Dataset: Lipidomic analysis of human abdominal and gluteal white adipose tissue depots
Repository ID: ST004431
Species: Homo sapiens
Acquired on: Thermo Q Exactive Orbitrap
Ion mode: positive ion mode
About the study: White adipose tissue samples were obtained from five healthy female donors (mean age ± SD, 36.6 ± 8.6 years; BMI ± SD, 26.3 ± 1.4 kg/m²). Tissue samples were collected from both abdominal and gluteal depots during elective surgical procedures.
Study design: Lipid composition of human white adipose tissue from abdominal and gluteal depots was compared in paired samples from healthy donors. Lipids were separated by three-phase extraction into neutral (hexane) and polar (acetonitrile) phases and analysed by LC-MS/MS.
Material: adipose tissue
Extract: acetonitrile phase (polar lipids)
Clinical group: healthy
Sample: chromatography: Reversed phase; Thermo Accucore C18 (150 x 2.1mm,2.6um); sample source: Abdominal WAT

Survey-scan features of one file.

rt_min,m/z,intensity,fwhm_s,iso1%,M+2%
0.27,295.1908,2.2e4,32,-,-
0.32,328.0822,2.1e4,29,-,-
0.32,423.2758,1.9e4,21,-,-
0.45,456.1413,1.9e4,19,-,-
0.45,443.8334,1.9e4,29,-,-
0.45,507.1391,1.8e4,16,-,-
0.49,329.8887,2.3e4,19,-,-
0.49,286.8472,2.1e4,16,-,-
0.49,502.8422,2.0e4,16,-,-
0.49,343.2486,2.0e4,27,-,-
0.49,360.1517,1.9e4,21,-,-
0.49,334.9155,1.8e4,16,-,-
0.54,624.9458,2.1e4,27,-,-
0.54,338.9118,2.0e4,29,-,-
0.54,411.1200,1.8e4,16,-,-
0.58,448.3399,2.9e4,34,-,-
0.76,520.3334,4.8e5,13,-,-
0.76,374.2538,2.7e5,13,-,-
0.76,527.3693,1.8e5,32,-,-
0.80,420.8854,5.2e5,10,-,-
0.80,429.2362,4.8e5,10,-,-
0.80,474.3452,4.7e5,10,-,-
0.80,488.8735,4.2e5,13,-,-
0.80,330.2277,3.8e5,10,-,-
0.80,566.8899,3.4e5,10,-,-
0.80,327.2016,2.9e5,10,-,-
0.80,857.4649,2.5e5,13,-,-
0.80,294.9393,2.5e5,13,-,-
0.80,302.2330,2.2e5,21,-,-
0.80,286.2017,1.5e5,18,-,-
0.80,469.3144,1.4e5,13,-,-
0.80,298.2018,1.4e5,13,-,-
0.80,514.8761,1.3e5,16,-,-
0.84,611.3912,4.7e5,10,-,-
0.84,296.1861,4.2e5,8,-,-
0.84,358.2593,3.2e5,24,-,-
0.84,321.2906,3.1e5,8,-,-
0.84,257.1370,2.4e5,18,-,-
0.89,284.2200,5.1e5,16,-,-
0.89,314.2331,4.2e5,18,-,-
0.89,261.2225,4.0e5,16,-,-
0.89,267.1572,3.5e5,18,-,-
0.89,310.2229,3.1e5,16,-,-
0.89,315.1786,3.0e5,16,-,-
0.89,570.8262,2.7e5,13,50,-
0.89,304.2656,2.0e5,13,-,-
0.89,271.1527,1.4e5,13,-,-
0.89,560.8727,1.1e5,13,-,-
0.93,368.2649,3.0e5,11,-,-
0.93,312.2525,2.6e5,26,-,-
0.93,280.1857,2.3e5,16,-,-
0.98,306.2643,4.3e5,11,-,-
0.98,491.7969,3.3e5,21,-,-
0.98,884.5756,2.7e5,11,-,-
0.98,281.1741,1.8e5,21,-,-
0.98,293.1733,1.5e5,11,-,-
1.02,513.8101,3.4e5,29,-,-
1.02,293.0925,2.7e5,8,-,-
1.02,332.8720,2.7e5,13,-,-
1.02,311.2217,2.6e5,40,-,-
1.02,299.1841,2.4e5,8,-,-
1.02,868.5538,1.9e5,29,-,-
1.02,356.9098,1.7e5,11,-,-
1.06,255.1960,5.2e5,16,-,-
1.06,412.7677,4.9e5,24,49,-
1.06,300.2535,4.2e5,16,-,-
1.06,520.8178,3.9e5,19,73,-
1.06,256.8511,3.4e5,37,-,-
1.06,456.7941,2.8e5,29,58,-
1.06,483.3416,2.8e5,18,-,-
1.06,272.2227,2.5e5,34,-,-
1.06,768.5374,2.4e5,26,58,-
1.06,330.2646,2.4e5,29,-,-
1.06,273.1845,2.2e5,18,-,-
1.06,293.2117,2.2e5,56,-,-
1.06,313.2377,2.1e5,50,-,-
1.06,406.7865,1.9e5,34,-,-
1.06,316.2485,1.6e5,26,-,-
1.11,362.2882,4.7e5,16,-,-
1.11,295.2275,4.4e5,48,-,-
1.11,333.2058,3.7e5,18,-,-
1.11,860.5956,3.4e5,16,-,-
1.11,461.3276,3.3e5,16,54,-
1.11,400.2483,3.2e5,11,-,-
1.11,311.1846,3.0e5,24,-,-
1.11,505.3536,2.9e5,16,-,-
1.11,395.3640,2.6e5,16,-,-
1.11,417.3017,2.4e5,37,-,-
1.15,498.2987,4.9e5,11,-,-
1.15,300.2709,3.5e5,13,-,-
1.15,251.2008,3.2e5,37,-,-
1.15,439.3148,2.5e5,29,-,-
1.15,328.2487,1.8e5,21,-,-
1.15,344.2798,1.6e5,29,-,-
1.15,302.2696,1.6e5,24,-,-
1.15,402.2857,1.1e5,24,-,-
1.20,729.5193,3.7e5,18,-,-
1.20,384.3116,2.3e5,13,-,-
1.20,265.1800,1.9e5,34,-,-
1.20,370.2958,1.8e5,24,-,-
